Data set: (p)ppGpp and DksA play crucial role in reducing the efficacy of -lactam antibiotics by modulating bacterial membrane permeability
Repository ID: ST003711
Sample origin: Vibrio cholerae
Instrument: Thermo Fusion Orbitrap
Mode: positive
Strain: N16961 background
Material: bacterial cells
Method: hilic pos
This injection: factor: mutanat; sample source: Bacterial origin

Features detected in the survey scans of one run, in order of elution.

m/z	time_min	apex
466.149	18.01	7.8e3
448.117	18.01	7.3e3
177.007	18.04	1.6e4
371.101	18.04	1.2e4
345.087	18.04	5.3e3
211.169	18.12	5.6e3
153.127	18.15	1.7e4
139.075	18.15	1.2e4
219.018	18.15	1.1e4
118.069	18.15	7.5e3
116.986	18.15	6.1e3
326.851	18.15	5.8e3
376.788	18.15	4.8e3
294.291	18.15	4.7e3
328.736	18.15	4.5e3
465.142	18.18	5.9e4
123.055	18.18	4.4e4
257.248	18.18	9.7e3
138.920	18.18	5.7e3
177.055	18.18	4.7e3
199.169	18.21	5.8e4
118.094	18.21	6.5e3
185.046	18.21	4.9e3
303.290	18.21	4.7e3
277.265	18.24	2.3e4
155.143	18.24	7.2e3
309.247	18.24	6.8e3
143.107	18.27	1.1e4
538.163	18.27	5.2e3
200.173	18.30	9.9e3
429.089	18.30	9.0e3
484.076	18.30	5.3e3
128.107	18.33	4.5e3
217.180	18.33	4.4e3
79.021	18.36	3.1e4
125.096	18.36	8.4e3
219.174	18.36	6.5e3
247.227	18.39	2.3e4
81.070	18.39	9.2e3
179.128	18.39	4.8e3
138.055	18.39	4.6e3
187.133	18.39	4.4e3
199.206	18.42	1.1e4
73.065	18.42	7.1e3
421.322	18.42	6.2e3
140.115	18.45	1.2e4
167.107	18.45	6.3e3
485.073	18.48	5.6e3
163.039	18.48	4.6e3
234.243	18.51	1.1e4
133.086	18.51	9.5e3
87.044	18.51	5.3e3
378.681	18.51	4.6e3
141.164	18.54	2.0e4
164.136	18.57	8.0e3
86.060	18.57	5.6e3
248.230	18.57	5.5e3
195.123	18.60	8.2e3
200.128	18.60	6.2e3
173.117	18.60	5.9e3
229.144	18.60	5.9e3
484.653	18.60	4.4e3
223.169	18.63	5.2e3
171.102	18.63	5.0e3
174.113	18.63	4.6e3
175.163	18.66	4.1e4
185.154	18.66	8.8e3
209.154	18.66	7.1e3
269.248	18.66	6.7e3
101.096	18.66	6.4e3
75.092	18.66	5.5e3
221.154	18.69	7.1e3
352.762	18.69	4.6e3
111.081	18.72	6.9e3
127.123	18.72	5.1e3
98.919	18.72	4.5e3
104.071	18.75	7.9e3
255.232	18.78	1.2e4
123.055	18.87	4.2e4
71.086	18.87	1.6e4
226.159	18.87	7.4e3
156.150	18.87	5.6e3
152.128	18.89	9.7e3
304.748	18.89	6.3e3
331.284	18.89	4.8e3
183.102	18.93	6.3e3
236.113	18.93	4.7e3
152.888	18.93	4.4e3
122.081	18.96	6.7e4
469.277	18.96	7.1e3
248.781	18.96	4.8e3
197.154	18.98	7.2e3
611.185	18.98	5.4e3
175.163	19.01	4.6e4
124.039	19.01	3.2e4
253.216	19.01	5.1e3
269.248	19.04	5.9e3
292.793	19.04	5.2e3
297.217	19.07	2.4e4
126.055	19.07	5.0e3
450.721	19.07	4.4e3
107.070	19.10	1.8e4
195.123	19.10	1.2e4
159.113	19.10	9.3e3
155.107	19.10	6.9e3
217.107	19.13	1.8e4
132.066	19.13	8.0e3
123.092	19.13	7.4e3
173.128	19.13	5.1e3
368.722	19.13	4.6e3
113.060	19.13	4.4e3
221.138	19.16	6.2e3
127.075	19.16	5.3e3
213.149	19.16	4.6e3
185.092	19.16	4.4e3
194.118	19.19	3.8e4
131.082	19.19	1.6e4
300.202	19.19	8.7e3
169.037	19.19	5.6e3
310.260	19.19	5.5e3
173.092	19.19	5.2e3
315.212	19.19	4.9e3
225.185	19.22	4.5e3
286.785	19.22	4.5e3
264.253	19.25	1.7e4
195.123	19.25	1.1e4
96.928	19.25	9.0e3
90.055	19.28	7.7e3
185.117	19.28	5.5e3
271.227	19.31	1.2e4
272.222	19.31	7.7e3
152.888	19.31	5.3e3
97.101	19.31	5.0e3
137.107	19.31	4.6e3
289.274	19.34	3.5e4
151.097	19.34	1.1e4
294.291	19.34	5.8e3
320.840	19.34	4.7e3
295.227	19.37	5.6e3
104.079	19.37	5.3e3
485.073	19.37	5.2e3
375.079	19.40	1.3e4
175.133	19.40	1.0e4
337.214	19.40	7.6e3
460.294	19.40	7.6e3
416.268	19.40	6.5e3
324.712	19.40	4.5e3
299.258	19.43	1.4e4
440.268	19.43	6.9e3
168.123	19.43	4.7e3
389.095	19.46	3.5e4
373.121	19.46	1.4e4
195.123	19.46	1.1e4
463.028	19.46	1.0e4
465.025	19.46	5.2e3
403.111	19.49	2.6e4
320.316	19.49	1.2e4
387.137	19.49	1.1e4
180.159	19.49	1.0e4
344.227	19.49	5.1e3
222.113	19.52	6.3e3
417.126	19.52	5.7e3
488.551	19.52	4.9e3
332.162	19.55	3.5e4
226.180	19.55	1.2e4
166.086	19.55	1.1e4
644.495	19.58	4.8e4
169.134	19.58	2.8e4
572.437	19.58	2.7e4
732.547	19.58	2.4e4
818.359	19.58	2.3e4
528.411	19.58	2.2e4
327.008	19.58	2.2e4
616.463	19.58	2.1e4
790.589	19.58	2.0e4
329.005	19.58	2.0e4
660.490	19.58	1.8e4
330.264	19.58	1.4e4
332.280	19.58	8.9e3
212.165	19.58	8.8e3
586.452	19.58	7.6e3
674.505	19.58	7.1e3
331.002	19.58	6.3e3
172.851	19.58	5.5e3
665.422	19.58	5.3e3
658.510	19.61	6.8e4
584.473	19.61	6.6e4
600.468	19.61	6.1e4
424.363	19.61	6.0e4
484.254	19.61	5.8e4
702.536	19.61	5.6e4
628.500	19.61	4.4e4
546.400	19.61	3.8e4
502.374	19.61	3.6e4
746.563	19.61	3.5e4
590.426	19.61	3.1e4
688.521	19.61	3.0e4
672.526	19.61	2.9e4
634.453	19.61	2.6e4
346.277	19.61	2.3e4
